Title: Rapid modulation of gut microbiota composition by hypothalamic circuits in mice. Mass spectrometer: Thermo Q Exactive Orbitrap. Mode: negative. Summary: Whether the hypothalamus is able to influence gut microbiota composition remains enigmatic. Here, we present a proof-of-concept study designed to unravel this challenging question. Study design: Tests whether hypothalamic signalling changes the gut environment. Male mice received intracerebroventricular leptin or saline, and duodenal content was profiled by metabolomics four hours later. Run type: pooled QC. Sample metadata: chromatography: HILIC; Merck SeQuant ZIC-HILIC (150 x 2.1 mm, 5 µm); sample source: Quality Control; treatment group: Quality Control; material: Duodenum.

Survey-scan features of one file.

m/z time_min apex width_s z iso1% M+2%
91.991 16.08 4.8e4 19 - - -
134.051 16.08 4.7e4 78 - - -
124.042 16.08 4.3e4 39 - - -
126.906 16.08 4.1e4 65 - - -
453.286 16.08 2.7e4 45 - - -
91.017 16.13 7.1e4 23 - - -
290.037 16.13 5.2e4 16 - - -
231.061 16.19 4.5e5 19 - - -
318.143 16.19 4.4e5 13 - - -
327.154 16.19 3.5e5 10 - - -
162.071 16.19 3.2e5 13 - - -
239.040 16.19 3.0e5 19 - - -
222.050 16.19 2.6e5 19 1 14 -
340.125 16.19 2.2e5 13 - - -
349.136 16.19 1.7e5 13 - - -
262.998 16.19 9.3e4 19 - - -
201.048 16.19 6.0e4 16 - - -
155.047 16.19 5.3e4 84 - - -
253.987 16.19 4.6e4 19 - - -
84.010 16.19 4.0e4 78 - - -
223.029 16.19 2.8e4 16 - - -
248.051 16.24 4.7e5 16 - - -
90.981 16.24 3.5e5 45 - - -
199.051 16.24 1.3e5 13 - - -
221.033 16.24 1.2e5 16 - - -
299.048 16.24 1.1e5 23 - - -
162.077 16.24 9.9e4 19 - - -
182.981 16.24 9.8e4 26 - - -
212.021 16.24 6.7e4 19 - - -
183.005 16.24 3.8e4 29 - - -
177.042 16.24 2.5e4 29 - - -
194.083 16.30 4.0e4 177 - - -
129.032 16.30 3.8e4 42 - - -
61.990 16.40 4.5e4 32 - - -
115.016 16.40 4.5e4 68 - - -
159.067 16.40 3.7e4 61 - - -
91.027 16.46 3.5e5 39 - - -
182.998 16.46 1.2e5 71 - - -
232.932 16.46 6.3e4 39 - - -
279.233 16.46 5.0e4 22 - - -
251.100 16.51 3.5e5 16 - - -
229.118 16.51 3.2e5 13 - - -
241.092 16.51 2.5e5 16 - - -
273.020 16.51 1.3e5 16 - - -
131.084 16.51 1.3e5 10 - - -
138.095 16.51 1.2e5 13 - - -
236.100 16.51 9.6e4 13 - - -
219.090 16.51 7.2e4 16 - - -
140.036 16.51 3.4e4 55 - - -
134.048 16.56 2.3e5 1013 - - -
218.964 16.56 2.1e5 123 - - -
246.108 16.56 1.7e5 16 - - -
533.104 16.56 8.9e4 19 - - -
268.090 16.56 7.9e4 16 - - -
319.088 16.56 6.9e4 13 - - -
262.989 16.56 6.7e4 71 - - -
309.079 16.56 5.8e4 19 - - -
329.043 16.56 3.5e4 13 - - -
68.996 16.62 4.3e5 58 - - -
91.027 16.62 3.8e5 19 - - -
136.036 16.62 3.9e4 39 - - -
289.068 16.62 3.3e4 45 - - -
236.005 16.62 3.3e4 16 - - -
255.110 16.67 7.5e4 13 - - -
144.068 16.67 4.0e4 32 - - -
68.994 16.67 3.9e4 45 - - -
131.047 16.67 3.8e4 39 - - -
375.276 16.67 3.7e4 42 - - -
130.088 16.67 3.6e4 81 - - -
180.067 16.67 2.7e4 39 - - -
286.951 16.72 6.2e4 180 - - -
154.059 16.72 6.2e4 81 - - -
126.021 16.72 5.0e4 16 - - -
187.098 16.72 4.1e4 48 - - -
84.010 16.72 3.9e4 100 - - -
216.877 16.78 2.0e5 19 - - -
164.837 16.78 2.0e5 13 - - -
164.948 16.78 6.2e4 62 - - -
135.972 16.78 5.9e4 29 - - -
224.909 16.78 4.6e4 13 - - -
224.041 16.78 4.0e4 42 - - -
125.037 16.78 2.9e4 55 - - -
146.029 16.78 2.8e4 29 - - -
91.028 16.83 3.6e5 23 - - -
208.935 16.83 1.8e5 78 - - -
118.905 16.83 5.2e4 87 - - -
162.895 16.83 3.3e4 39 - - -
286.912 16.83 3.2e4 52 - - -
114.991 16.89 5.2e4 77 - - -
229.937 16.89 3.6e4 61 - - -
228.999 16.94 2.1e5 58 - - -
142.983 16.94 9.1e4 45 - - -
96.010 16.94 5.7e4 39 - - -
185.013 16.94 5.0e4 49 - - -
115.016 16.94 4.0e4 45 - - -
154.997 16.94 2.2e4 29 - - -
236.953 16.99 9.5e4 81 - - -
237.950 16.99 8.4e4 78 - - -
153.114 16.99 8.1e4 16 - - -
145.099 16.99 5.6e4 13 - - -
302.898 16.99 4.8e4 42 - - -
232.925 16.99 4.5e4 58 - - -
171.007 16.99 3.6e4 29 - - -
243.010 16.99 2.9e4 81 - - -
313.931 17.05 9.4e4 36 - - -
98.026 17.05 6.3e4 68 - - -
140.037 17.05 4.3e4 23 - - -
136.911 17.05 2.9e4 49 - - -
149.048 17.10 5.1e4 68 - - -
147.031 17.10 3.3e4 23 - - -
176.844 17.10 2.3e4 26 - - -
62.001 17.10 1.7e4 29 - - -
780.393 17.16 3.9e4 23 - - -
154.929 17.16 3.3e4 29 - - -
127.941 17.16 3.0e4 71 - - -
666.163 17.16 2.6e4 23 - - -
248.922 17.21 8.0e4 110 - - -
91.991 17.21 6.2e4 26 - - -
62.985 17.21 5.7e4 26 - - -
88.005 17.21 5.7e4 129 - - -
204.925 17.21 3.0e4 36 - - -
209.935 17.21 2.8e4 39 - - -
183.005 17.26 3.4e4 36 - - -
90.971 17.26 3.4e4 36 - - -
138.861 17.26 3.2e4 62 - - -
182.998 17.32 1.1e5 45 - - -
159.966 17.37 5.0e4 135 - - -
196.947 17.37 3.2e4 52 - - -
142.997 17.43 3.7e4 71 - - -
244.986 17.43 2.9e4 36 - - -
82.947 17.53 5.8e4 65 - - -
159.987 17.53 5.5e4 148 - - -
126.021 17.53 4.7e4 109 - - -
91.026 17.59 2.0e5 10 - - -
155.875 17.59 3.3e4 55 - - -
90.986 17.64 9.1e4 32 - - -
126.906 17.64 5.0e4 184 - - -
139.005 17.64 4.0e4 103 - - -
229.006 17.70 8.6e4 29 - - -
84.944 17.70 6.6e4 219 - - -
182.897 17.70 6.5e4 45 - - -
268.105 17.70 4.3e4 13 - - -
264.934 17.70 3.2e4 26 - - -
136.036 17.70 3.2e4 36 - - -
453.285 17.70 3.1e4 26 - - -
175.982 17.70 2.4e4 26 - - -
98.026 17.75 7.1e4 87 - - -
128.879 17.75 4.1e4 39 - - -
116.908 17.80 5.1e4 177 - - -
159.079 17.80 3.9e4 135 - - -
124.042 17.80 2.3e4 32 - - -
289.068 17.86 4.7e4 32 - - -
155.047 17.86 3.7e4 42 - - -
140.037 17.86 3.6e4 45 - - -
299.919 17.86 3.1e4 13 - - -
328.904 17.86 2.5e4 26 - - -
91.097 17.91 3.4e4 22 - - -
116.037 17.97 1.1e5 32 - - -
134.051 17.97 4.1e4 55 - - -
224.041 17.97 3.8e4 29 - - -
136.911 17.97 3.6e4 61 - - -
144.068 17.97 3.5e4 35 - - -
313.238 17.97 2.5e4 26 - - -
214.954 17.97 2.5e4 29 - - -
104.955 18.02 7.8e4 241 - - -
265.950 18.02 6.9e4 129 - - -
126.882 18.02 3.6e4 45 - - -
161.844 18.02 3.1e4 71 - - -
90.981 18.07 4.4e5 55 - - -
91.028 18.07 4.4e5 29 - - -
258.915 18.07 1.9e5 200 - - -
235.926 18.07 4.2e4 32 - - -
209.949 18.07 3.8e4 38 - - -
158.083 18.07 3.4e4 77 - - -
162.895 18.07 3.0e4 29 - - -
194.989 18.07 2.5e4 35 - - -
170.945 18.13 5.4e4 200 - - -
115.016 18.13 4.7e4 29 - - -
179.057 18.13 3.7e4 35 - - -
163.874 18.13 2.2e4 22 - - -
102.021 18.18 7.2e4 74 - - -
229.006 18.18 6.9e4 77 - - -
146.925 18.18 5.6e4 329 - - -
91.028 18.23 4.5e5 54 - - -
131.073 18.23 8.7e4 71 - - -
187.109 18.23 4.2e4 64 - - -
316.948 18.29 5.3e4 171 - - -
239.904 18.29 4.8e4 35 - - -
90.981 18.34 4.5e5 48 - - -
303.233 18.39 4.1e4 48 - - -
386.840 18.39 3.0e4 26 - - -
246.146 18.45 1.0e5 13 - - -
255.922 18.45 3.8e4 22 - - -
154.059 18.45 3.3e4 48 - - -
159.973 18.50 1.2e5 229 - - -
137.037 18.50 3.7e4 58 - - -
160.963 18.50 3.2e4 32 - - -
146.973 18.55 6.6e4 190 - - -
146.984 18.55 5.3e4 32 - - -
403.307 18.55 3.1e4 48 - - -
